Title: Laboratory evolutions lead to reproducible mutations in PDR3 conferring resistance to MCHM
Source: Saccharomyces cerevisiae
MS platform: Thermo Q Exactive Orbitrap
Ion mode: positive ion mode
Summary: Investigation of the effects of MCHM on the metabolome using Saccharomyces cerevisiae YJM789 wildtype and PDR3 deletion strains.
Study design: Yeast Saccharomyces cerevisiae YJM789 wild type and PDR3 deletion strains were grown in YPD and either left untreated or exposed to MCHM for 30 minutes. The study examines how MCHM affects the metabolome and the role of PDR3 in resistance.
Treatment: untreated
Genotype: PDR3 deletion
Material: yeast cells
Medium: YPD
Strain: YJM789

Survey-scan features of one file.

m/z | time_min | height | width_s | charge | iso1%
197.012 | 3.85 | 1.0e5 | 19 | - | -
299.913 | 3.85 | 9.4e4 | 14 | - | -
96.045 | 3.85 | 9.3e4 | 23 | - | -
474.478 | 3.85 | 9.2e4 | 6 | - | -
92.523 | 3.85 | 9.1e4 | 6 | - | -
102.049 | 3.85 | 8.2e4 | 9 | - | -
182.004 | 3.85 | 7.7e4 | 8 | - | -
190.993 | 3.86 | 6.9e5 | 50 | - | -
260.996 | 3.86 | 3.2e5 | 33 | - | -
90.009 | 3.86 | 2.9e5 | 18 | - | -
190.999 | 3.86 | 1.8e5 | 22 | - | -
318.851 | 3.86 | 1.7e5 | 6 | - | -
265.975 | 3.86 | 1.7e5 | 34 | - | -
198.432 | 3.86 | 1.6e5 | 4 | - | -
294.462 | 3.86 | 1.6e5 | 30 | - | -
170.575 | 3.86 | 1.1e5 | 14 | - | -
170.985 | 3.86 | 9.1e4 | 15 | - | -
164.995 | 3.86 | 8.2e4 | 10 | - | -
219.970 | 3.88 | 3.6e5 | 35 | - | -
205.025 | 3.88 | 1.6e5 | 41 | - | -
211.004 | 3.88 | 1.3e5 | 27 | - | -
276.897 | 3.88 | 1.2e5 | 26 | - | -
194.022 | 3.88 | 1.1e5 | 22 | - | -
743.215 | 3.88 | 1.0e5 | 8 | - | -
162.547 | 3.88 | 9.7e4 | 6 | - | -
260.675 | 3.88 | 8.4e4 | 14 | - | -
157.006 | 3.88 | 8.3e4 | 6 | - | -
183.982 | 3.88 | 6.4e4 | 10 | - | -
94.547 | 3.89 | 3.9e5 | 9 | - | -
275.974 | 3.89 | 2.2e5 | 42 | - | -
112.520 | 3.89 | 2.1e5 | 5 | - | -
315.406 | 3.89 | 2.0e5 | 8 | - | -
253.963 | 3.89 | 1.7e5 | 21 | - | -
61.048 | 3.89 | 1.6e5 | 9 | - | -
307.412 | 3.89 | 1.4e5 | 5 | - | -
409.546 | 3.89 | 1.3e5 | 3 | - | -
125.083 | 3.89 | 1.2e5 | 26 | - | -
420.206 | 3.89 | 1.1e5 | 4 | - | -
209.999 | 3.89 | 1.0e5 | 15 | - | -
137.987 | 3.89 | 9.7e4 | 14 | - | -
270.954 | 3.89 | 9.4e4 | 13 | - | -
253.953 | 3.89 | 8.1e4 | 10 | - | -
233.175 | 3.90 | 1.6e6 | 114 | 1 | 15
110.017 | 3.90 | 3.2e5 | 23 | - | -
280.002 | 3.90 | 1.0e5 | 15 | - | -
114.517 | 3.90 | 9.7e4 | 26 | - | -
225.030 | 3.90 | 9.6e4 | 10 | - | -
200.033 | 3.90 | 8.8e4 | 13 | - | -
139.050 | 3.90 | 8.6e4 | 16 | - | -
118.522 | 3.90 | 8.5e4 | 6 | - | -
222.113 | 3.90 | 7.8e4 | 3 | - | -
214.152 | 3.90 | 7.0e4 | 14 | - | -
261.170 | 3.92 | 1.5e6 | 99 | - | -
112.019 | 3.92 | 1.4e6 | 8 | - | -
132.066 | 3.92 | 3.4e5 | 30 | - | -
83.072 | 3.92 | 2.4e5 | 6 | - | -
243.102 | 3.92 | 2.0e5 | 71 | - | -
126.055 | 3.92 | 1.7e5 | 43 | - | -
209.946 | 3.92 | 1.5e5 | 34 | - | -
199.996 | 3.92 | 1.4e5 | 8 | - | -
136.076 | 3.92 | 1.1e5 | 19 | - | -
181.051 | 3.92 | 1.1e5 | 15 | - | -
150.076 | 3.92 | 1.0e5 | 15 | - | -
75.056 | 3.92 | 1.0e5 | 20 | - | -
178.071 | 3.92 | 9.6e4 | 15 | - | -
180.022 | 3.92 | 9.5e4 | 10 | - | -
62.038 | 3.93 | 6.1e5 | 99 | - | -
194.118 | 3.93 | 5.4e5 | 39 | - | -
354.717 | 3.93 | 3.1e5 | 4 | - | -
342.190 | 3.93 | 2.5e5 | 4 | - | -
213.983 | 3.93 | 1.7e5 | 48 | - | -
196.155 | 3.93 | 1.0e5 | 30 | - | -
275.185 | 3.93 | 9.4e4 | 16 | - | -
168.123 | 3.93 | 9.1e4 | 20 | - | -
199.976 | 3.93 | 6.8e4 | 16 | - | -
547.400 | 3.94 | 9.9e5 | 21 | 1 | 33
83.050 | 3.94 | 3.0e5 | 13 | - | -
122.082 | 3.94 | 1.3e5 | 34 | - | -
362.703 | 3.94 | 1.1e5 | 4 | - | -
138.055 | 3.94 | 1.0e5 | 14 | - | -
125.071 | 3.94 | 9.8e4 | 17 | - | -
375.238 | 3.94 | 8.8e4 | 26 | - | -
158.081 | 3.94 | 8.1e4 | 6 | - | -
141.066 | 3.94 | 6.3e4 | 13 | - | -
292.285 | 3.94 | 6.2e4 | 10 | - | -
158.118 | 3.94 | 6.0e4 | 14 | - | -
101.072 | 3.96 | 1.2e6 | 6 | - | -
160.079 | 3.96 | 7.4e4 | 18 | - | -
117.066 | 3.96 | 7.2e4 | 16 | - | -
681.483 | 3.96 | 7.2e4 | 16 | - | -
141.114 | 3.96 | 7.2e4 | 14 | - | -
269.211 | 3.96 | 6.0e4 | 19 | - | -
245.138 | 3.96 | 5.8e4 | 8 | - | -
90.092 | 3.97 | 2.0e5 | 41 | - | -
142.087 | 3.97 | 7.0e4 | 14 | - | -
140.082 | 3.97 | 6.0e4 | 11 | - | -
191.962 | 3.97 | 5.9e4 | 11 | - | -
74.097 | 3.98 | 1.2e6 | 5 | - | -
150.059 | 3.98 | 5.3e4 | 5 | - | -
97.077 | 4.00 | 3.2e5 | 25 | - | -
223.118 | 4.00 | 6.6e4 | 30 | - | -
84.058 | 4.01 | 1.4e6 | 37 | 1 | 6
167.107 | 4.01 | 5.9e4 | 19 | - | -
61.035 | 4.02 | 1.2e5 | 12 | - | -
103.064 | 4.02 | 9.9e4 | 45 | - | -
279.159 | 4.04 | 9.1e4 | 33 | - | -
403.233 | 4.04 | 9.0e4 | 26 | - | -
182.191 | 4.04 | 5.1e4 | 7 | - | -
385.183 | 4.04 | 3.7e4 | 7 | - | -
61.027 | 4.05 | 6.1e4 | 4 | - | -
149.064 | 4.05 | 5.4e4 | 18 | - | -
182.081 | 4.05 | 5.2e4 | 10 | - | -
268.139 | 4.05 | 4.7e4 | 13 | - | -
87.056 | 4.05 | 4.2e4 | 11 | - | -
171.077 | 4.06 | 1.2e5 | 39 | - | -
328.321 | 4.06 | 6.4e4 | 13 | - | -
140.046 | 4.06 | 5.9e4 | 9 | - | -
269.175 | 4.06 | 5.5e4 | 5 | - | -
239.164 | 4.06 | 5.4e4 | 18 | - | -
127.112 | 4.06 | 5.2e4 | 11 | - | -
143.154 | 4.06 | 4.1e4 | 4 | - | -
59.050 | 4.06 | 3.9e4 | 6 | - | -
183.965 | 4.08 | 5.9e4 | 12 | - | -
155.118 | 4.08 | 4.5e4 | 7 | - | -
85.068 | 4.09 | 1.6e5 | 14 | - | -
172.153 | 4.09 | 7.4e4 | 26 | - | -
370.355 | 4.09 | 6.8e4 | 7 | - | -
271.227 | 4.09 | 6.6e4 | 18 | - | -
257.138 | 4.09 | 5.1e4 | 11 | - | -
391.284 | 4.10 | 2.7e5 | 150 | - | -
256.264 | 4.10 | 6.8e4 | 53 | - | -
137.133 | 4.10 | 4.6e4 | 8 | - | -
163.133 | 4.12 | 5.5e4 | 6 | - | -
258.170 | 4.12 | 4.5e4 | 6 | - | -
95.025 | 4.12 | 4.4e4 | 7 | - | -
369.352 | 4.13 | 2.4e5 | 10 | - | -
523.325 | 4.13 | 7.0e4 | 43 | - | -
213.112 | 4.13 | 5.2e4 | 11 | - | -
237.149 | 4.13 | 5.0e4 | 13 | - | -
231.084 | 4.13 | 4.7e4 | 6 | - | -
373.186 | 4.14 | 3.4e5 | 8 | 1 | 16
303.144 | 4.14 | 1.4e5 | 9 | - | -
72.045 | 4.14 | 7.3e4 | 56 | - | -
303.290 | 4.14 | 6.2e4 | 25 | - | -
131.071 | 4.14 | 5.5e4 | 10 | - | -
419.315 | 4.14 | 4.8e4 | 14 | - | -
253.180 | 4.14 | 4.8e4 | 5 | - | -
404.337 | 4.14 | 3.8e4 | 9 | - | -
285.133 | 4.16 | 1.2e5 | 9 | - | -
345.154 | 4.16 | 7.9e4 | 10 | - | -
191.164 | 4.16 | 6.6e4 | 19 | - | -
129.128 | 4.16 | 6.1e4 | 17 | - | -
322.186 | 4.16 | 5.4e4 | 8 | - | -
200.201 | 4.16 | 5.1e4 | 13 | - | -
245.138 | 4.16 | 4.6e4 | 5 | - | -
199.170 | 4.17 | 7.3e4 | 22 | - | -
114.074 | 4.17 | 7.1e4 | 13 | - | -
57.070 | 4.17 | 5.6e4 | 39 | - | -
89.060 | 4.17 | 5.6e4 | 22 | - | -
233.079 | 4.18 | 7.8e4 | 25 | - | -
275.258 | 4.20 | 1.6e5 | 27 | - | -
227.128 | 4.20 | 8.0e4 | 22 | - | -
185.118 | 4.20 | 7.0e4 | 6 | - | -
369.226 | 4.20 | 5.5e4 | 16 | - | -
241.144 | 4.20 | 5.5e4 | 22 | - | -
125.096 | 4.20 | 5.0e4 | 14 | - | -
169.123 | 4.20 | 4.8e4 | 9 | - | -
226.181 | 4.20 | 4.5e4 | 6 | - | -
133.086 | 4.21 | 5.1e4 | 17 | - | -
89.072 | 4.22 | 8.2e4 | 19 | - | -
351.294 | 4.24 | 4.4e4 | 10 | - | -
127.076 | 4.24 | 4.3e4 | 8 | - | -
289.238 | 4.25 | 6.0e4 | 18 | - | -
98.097 | 4.26 | 5.2e4 | 14 | - | -
89.072 | 4.29 | 1.0e5 | 11 | - | -
284.295 | 4.29 | 5.7e4 | 43 | - | -
132.532 | 4.29 | 4.5e4 | 10 | - | -
364.305 | 4.30 | 7.4e4 | 34 | - | -
123.092 | 4.30 | 6.1e4 | 38 | - | -
338.317 | 4.30 | 5.7e4 | 6 | - | -
358.223 | 4.30 | 4.9e4 | 6 | - | -
119.086 | 4.30 | 4.7e4 | 14 | - | -
142.123 | 4.30 | 4.6e4 | 15 | - | -
140.068 | 4.32 | 4.9e5 | 24 | - | -
221.186 | 4.32 | 1.1e5 | 26 | - | -
162.113 | 4.32 | 6.5e4 | 10 | - | -
195.088 | 4.32 | 5.4e4 | 14 | - | -
409.184 | 4.32 | 5.0e4 | 6 | - | -
267.160 | 4.32 | 4.6e4 | 6 | - | -
492.317 | 4.32 | 4.4e4 | 8 | - | -
146.093 | 4.33 | 8.7e4 | 32 | - | -
378.358 | 4.33 | 6.5e4 | 6 | - | -
556.442 | 4.33 | 5.6e4 | 10 | - | -
384.347 | 4.33 | 5.5e4 | 10 | - | -
295.152 | 4.33 | 5.2e4 | 18 | - | -
314.269 | 4.33 | 4.2e4 | 10 | - | -
117.066 | 4.34 | 5.9e4 | 16 | - | -
116.144 | 4.34 | 5.4e4 | 11 | - | -
158.041 | 4.36 | 6.6e4 | 22 | - | -
253.143 | 4.36 | 5.6e4 | 7 | - | -
322.186 | 4.36 | 5.3e4 | 8 | - | -
541.278 | 4.36 | 4.6e4 | 6 | - | -
137.046 | 4.37 | 9.1e4 | 24 | - | -
157.046 | 4.37 | 6.5e4 | 6 | - | -
95.025 | 4.38 | 5.8e4 | 16 | - | -
446.254 | 4.38 | 4.9e4 | 10 | - | -
127.051 | 4.38 | 4.7e4 | 5 | - | -
138.103 | 4.40 | 7.8e4 | 46 | - | -
67.030 | 4.40 | 5.8e4 | 19 | - | -
277.105 | 4.40 | 5.5e4 | 19 | - | -
235.119 | 4.40 | 5.1e4 | 9 | - | -
60.047 | 4.41 | 6.0e4 | 13 | - | -
125.060 | 4.41 | 4.3e4 | 9 | - | -
398.239 | 4.44 | 5.1e4 | 12 | - | -
482.296 | 4.44 | 5.0e4 | 6 | - | -
376.357 | 4.44 | 4.8e4 | 6 | - | -
282.191 | 4.45 | 5.4e4 | 10 | - | -
89.072 | 4.46 | 7.0e4 | 13 | - | -
338.218 | 4.48 | 5.7e4 | 32 | - | -
404.337 | 4.48 | 4.8e4 | 9 | - | -
57.071 | 4.48 | 4.8e4 | 10 | - | -
121.102 | 4.49 | 6.6e4 | 50 | - | -
734.468 | 4.49 | 5.9e4 | 11 | - | -
142.123 | 4.49 | 5.5e4 | 8 | - | -
158.118 | 4.50 | 5.9e4 | 29 | - | -
393.287 | 4.50 | 5.2e4 | 10 | - | -
241.144 | 4.50 | 4.5e4 | 8 | - | -
267.160 | 4.52 | 5.8e4 | 5 | - | -
83.072 | 4.53 | 7.4e4 | 8 | - | -
408.223 | 4.53 | 7.0e4 | 51 | - | -
396.332 | 4.53 | 6.1e4 | 10 | - | -
537.536 | 4.53 | 5.8e4 | 36 | - | -
286.165 | 4.53 | 5.1e4 | 7 | - | -
127.051 | 4.54 | 5.4e4 | 8 | - | -
151.112 | 4.54 | 5.0e4 | 7 | - | -
373.186 | 4.54 | 5.0e4 | 8 | - | -
116.082 | 4.56 | 6.5e4 | 17 | - | -
169.170 | 4.58 | 5.7e4 | 21 | - | -
351.294 | 4.58 | 4.9e4 | 5 | - | -
140.144 | 4.60 | 6.7e4 | 23 | - | -
369.226 | 4.60 | 6.3e4 | 14 | - | -
439.382 | 4.60 | 5.1e4 | 6 | - | -
504.317 | 4.61 | 5.4e4 | 9 | - | -
586.379 | 4.61 | 5.4e4 | 5 | - | -
145.097 | 4.62 | 5.1e4 | 15 | - | -
282.299 | 4.64 | 5.6e4 | 6 | - | -
59.050 | 4.64 | 5.1e4 | 13 | - | -
508.312 | 4.65 | 5.0e4 | 6 | - | -
338.317 | 4.66 | 5.2e4 | 3 | - | -
57.071 | 4.66 | 5.2e4 | 16 | - | -
192.175 | 4.66 | 4.5e4 | 6 | - | -
60.046 | 4.69 | 5.0e4 | 5 | - | -
129.086 | 4.69 | 4.9e4 | 6 | - | -
80.994 | 4.70 | 8.6e4 | 22 | - | -
172.153 | 4.70 | 6.7e4 | 29 | - | -
492.317 | 4.70 | 5.9e4 | 11 | - | -
391.342 | 4.74 | 7.4e4 | 39 | - | -
269.176 | 4.74 | 7.1e4 | 46 | - | -
144.976 | 4.74 | 6.3e4 | 18 | - | -
286.201 | 4.74 | 5.7e4 | 8 | - | -
506.333 | 4.74 | 5.7e4 | 13 | - | -
101.068 | 4.74 | 4.7e4 | 6 | - | -
338.218 | 4.76 | 6.4e4 | 14 | - | -
111.056 | 4.76 | 4.8e4 | 7 | - | -
195.138 | 4.77 | 5.0e4 | 9 | - | -
240.152 | 4.77 | 4.6e4 | 6 | - | -
275.278 | 4.78 | 6.1e4 | 10 | - | -
223.118 | 4.78 | 5.7e4 | 21 | - | -
148.994 | 4.78 | 5.2e4 | 6 | - | -
334.338 | 4.80 | 5.8e4 | 24 | - | -
398.239 | 4.80 | 5.3e4 | 10 | - | -
237.149 | 4.82 | 6.0e4 | 15 | - | -
282.299 | 4.82 | 5.7e4 | 10 | - | -
452.322 | 4.82 | 4.9e4 | 9 | - | -
514.322 | 4.84 | 5.8e4 | 16 | - | -
89.060 | 4.84 | 5.7e4 | 18 | - | -
289.238 | 4.84 | 5.5e4 | 26 | - | -
424.254 | 4.84 | 5.5e4 | 5 | - | -
446.254 | 4.84 | 5.1e4 | 7 | - | -
430.280 | 4.86 | 5.1e4 | 6 | - | -
315.179 | 4.88 | 6.0e4 | 4 | - | -
291.253 | 4.88 | 6.0e4 | 6 | - | -
324.239 | 4.88 | 5.3e4 | 6 | - | -
384.347 | 4.89 | 6.3e4 | 6 | - | -
123.092 | 4.90 | 5.1e4 | 10 | - | -
469.393 | 4.93 | 6.8e4 | 9 | - | -
57.071 | 4.94 | 5.4e4 | 6 | - | -
439.382 | 4.96 | 4.9e4 | 4 | - | -
